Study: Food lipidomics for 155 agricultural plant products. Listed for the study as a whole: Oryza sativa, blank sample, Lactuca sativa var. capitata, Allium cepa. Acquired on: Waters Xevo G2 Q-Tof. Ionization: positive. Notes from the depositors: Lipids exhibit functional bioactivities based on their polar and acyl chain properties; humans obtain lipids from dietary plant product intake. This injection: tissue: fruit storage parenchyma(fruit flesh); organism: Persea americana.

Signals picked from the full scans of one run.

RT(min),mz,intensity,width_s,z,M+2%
4.37,604.538,1.4e3,14,-,-
4.37,690.575,1.3e3,8,-,-
4.37,708.554,1.2e3,10,-,-
4.37,677.577,1.0e3,8,-,-
4.37,555.488,5.2e2,10,-,-
4.37,279.154,4.2e2,14,-,-
4.41,752.588,1.1e3,22,-,-
4.41,671.526,8.2e2,8,-,-
4.41,697.540,7.5e2,33,-,-
4.41,688.503,7.1e2,22,-,-
4.41,335.247,4.8e2,16,-,-
4.44,445.367,1.8e3,8,-,-
4.44,694.525,3.7e2,14,-,-
4.48,628.545,2.1e3,10,-,-
4.51,536.164,3.9e3,8,-,-
4.55,788.507,1.5e3,10,-,-
4.55,637.527,9.7e2,20,-,-
4.55,647.528,7.8e2,10,-,-
4.58,619.529,2.6e3,7,-,-
4.58,609.521,2.1e3,6,-,-
4.58,732.567,1.7e3,9,-,-
4.58,712.556,4.5e2,11,-,-
4.58,722.590,4.0e2,16,-,-
4.58,103.110,4.0e2,36,-,-
4.61,747.565,1.8e3,8,-,-
4.61,190.956,1.4e3,15,-,-
4.61,603.526,6.5e2,15,-,-
4.61,708.560,5.0e2,16,-,-
4.61,668.570,4.6e2,18,-,-
4.64,672.552,2.5e3,12,-,-
4.64,188.958,1.5e3,51,-,-
4.64,706.563,1.0e3,9,-,-
4.64,660.554,9.7e2,26,-,-
4.64,171.145,7.2e2,42,-,-
4.64,657.532,5.9e2,13,-,-
4.64,305.284,5.5e2,16,-,-
4.64,400.355,5.0e2,16,-,-
4.64,714.592,4.8e2,7,-,-
4.64,277.252,3.2e2,10,-,-
4.67,603.438,3.6e3,6,-,-
